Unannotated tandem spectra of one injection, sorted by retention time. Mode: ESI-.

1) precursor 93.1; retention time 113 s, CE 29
strong (>30%): 92.7
weak (<5%): 62.0

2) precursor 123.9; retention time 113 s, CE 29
strong (>30%): 61.6 79.8
medium (5-30%): 79.2 103.8 104.9 124.0

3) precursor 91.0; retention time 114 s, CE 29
strong (>30%): 90.8
weak (<5%): 58.9

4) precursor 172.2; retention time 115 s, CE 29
strong (>30%): 152.9 153.9 172.0

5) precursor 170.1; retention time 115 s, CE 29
strong (>30%): 152.0 153.0 170.0
medium (5-30%): 154.0
weak (<5%): 71.8

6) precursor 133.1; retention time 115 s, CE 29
strong (>30%): 132.9
weak (<5%): 114.8

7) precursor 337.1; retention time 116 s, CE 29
strong (>30%): 191.0
medium (5-30%): 163.0
weak (<5%): 248.9

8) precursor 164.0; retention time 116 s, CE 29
strong (>30%): 147.0 163.9

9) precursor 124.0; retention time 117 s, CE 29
strong (>30%): 61.8 79.6
medium (5-30%): 104.8 123.9
weak (<5%): 103.7

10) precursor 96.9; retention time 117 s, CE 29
strong (>30%): 96.7
weak (<5%): 52.6

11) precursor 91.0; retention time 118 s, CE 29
strong (>30%): 90.9
weak (<5%): 76.9

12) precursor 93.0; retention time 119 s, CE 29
strong (>30%): 92.7
medium (5-30%): 91.8

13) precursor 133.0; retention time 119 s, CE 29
strong (>30%): 132.9
weak (<5%): 114.8

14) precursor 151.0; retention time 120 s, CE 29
strong (>30%): 151.0
medium (5-30%): 98.7 99.9 121.7 130.9 132.3 133.0 135.9
weak (<5%): 50.8 58.7 84.7 88.8 92.8 100.8 102.9 106.8 107.8 112.9 118.8 120.9 134.0

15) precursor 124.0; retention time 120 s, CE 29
strong (>30%): 61.8 79.6
medium (5-30%): 61.2 104.9 123.9
weak (<5%): 92.8 103.9

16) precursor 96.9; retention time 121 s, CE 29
strong (>30%): 96.7
weak (<5%): 52.8

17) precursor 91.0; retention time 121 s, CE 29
strong (>30%): 90.7
weak (<5%): 70.9 89.0

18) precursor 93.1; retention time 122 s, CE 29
strong (>30%): 92.8
weak (<5%): 61.9 73.0 73.9

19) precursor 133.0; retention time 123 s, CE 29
strong (>30%): 132.8
weak (<5%): 85.9 86.9 87.9 88.9 101.9 103.9 105.0 114.8 115.9

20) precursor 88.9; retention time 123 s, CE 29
strong (>30%): 88.9
medium (5-30%): 87.9

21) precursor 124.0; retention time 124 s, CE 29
strong (>30%): 61.7 79.8
medium (5-30%): 79.2 104.8 123.8
weak (<5%): 91.9 103.8

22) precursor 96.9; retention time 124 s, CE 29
strong (>30%): 96.7
weak (<5%): 52.7

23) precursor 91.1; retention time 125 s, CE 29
strong (>30%): 90.9
weak (<5%): 61.0 76.0 77.0

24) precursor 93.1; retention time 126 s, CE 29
strong (>30%): 92.7
weak (<5%): 61.9 72.9

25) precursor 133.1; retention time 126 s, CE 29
strong (>30%): 132.9
weak (<5%): 114.9

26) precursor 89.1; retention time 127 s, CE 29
strong (>30%): 88.7
weak (<5%): 75.9

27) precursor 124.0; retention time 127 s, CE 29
strong (>30%): 61.7 79.8
medium (5-30%): 79.1 103.8 105.0 123.8
weak (<5%): 91.7

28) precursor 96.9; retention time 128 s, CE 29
strong (>30%): 96.7
weak (<5%): 52.7

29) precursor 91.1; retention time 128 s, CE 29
strong (>30%): 90.8
medium (5-30%): 89.7

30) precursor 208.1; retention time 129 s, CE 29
strong (>30%): 163.9
medium (5-30%): 119.9 121.0 146.1 190.0
weak (<5%): 118.9 144.9 164.9 189.0

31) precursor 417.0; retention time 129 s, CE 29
strong (>30%): 208.0

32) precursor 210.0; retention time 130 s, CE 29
strong (>30%): 165.1
medium (5-30%): 119.9 121.0 121.9 146.1 146.9 164.4 166.0 190.9
weak (<5%): 163.5 189.9

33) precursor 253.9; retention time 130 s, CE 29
strong (>30%): 208.1
medium (5-30%): 207.2
weak (<5%): 234.9

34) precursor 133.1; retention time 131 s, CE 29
strong (>30%): 133.0
weak (<5%): 114.9

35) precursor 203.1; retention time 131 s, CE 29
strong (>30%): 159.0
medium (5-30%): 115.9 141.9 160.1 186.0
weak (<5%): 172.9 202.9

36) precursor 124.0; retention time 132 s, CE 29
strong (>30%): 61.6 79.6
medium (5-30%): 78.5 91.6 104.9 123.9
weak (<5%): 103.8

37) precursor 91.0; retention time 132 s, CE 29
strong (>30%): 90.9
weak (<5%): 89.0

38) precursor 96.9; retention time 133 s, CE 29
strong (>30%): 96.7
weak (<5%): 52.8

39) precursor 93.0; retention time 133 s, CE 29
strong (>30%): 92.8
weak (<5%): 60.0 62.0 64.0 72.9

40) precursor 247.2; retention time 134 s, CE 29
strong (>30%): 110.8 172.9
medium (5-30%): 174.0
weak (<5%): 154.9

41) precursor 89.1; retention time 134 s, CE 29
strong (>30%): 88.8
medium (5-30%): 87.8

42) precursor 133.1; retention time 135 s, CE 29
strong (>30%): 132.9
weak (<5%): 88.9 114.7

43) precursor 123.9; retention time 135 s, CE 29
strong (>30%): 61.7 79.7
medium (5-30%): 104.9 124.0
weak (<5%): 59.8 103.9

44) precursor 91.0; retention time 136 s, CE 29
strong (>30%): 90.7
weak (<5%): 58.9

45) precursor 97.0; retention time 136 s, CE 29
strong (>30%): 96.7
weak (<5%): 52.7

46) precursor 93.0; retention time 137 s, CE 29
strong (>30%): 92.7

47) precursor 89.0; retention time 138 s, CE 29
strong (>30%): 88.8
weak (<5%): 74.7

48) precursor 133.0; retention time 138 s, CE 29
strong (>30%): 132.9
weak (<5%): 114.8

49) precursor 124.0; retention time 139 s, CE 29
strong (>30%): 61.6 79.6
medium (5-30%): 104.9 123.9
weak (<5%): 103.9

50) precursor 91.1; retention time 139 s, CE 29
strong (>30%): 90.7
medium (5-30%): 89.9

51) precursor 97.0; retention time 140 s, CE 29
strong (>30%): 96.7
weak (<5%): 52.7

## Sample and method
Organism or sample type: Nicotiana tabacum
Method: LC-MS negative ion mode, Thermo LTQ
Strain: White Burley
Material: leaf
Dataset: M-CMV infected Nicotiana tabacum
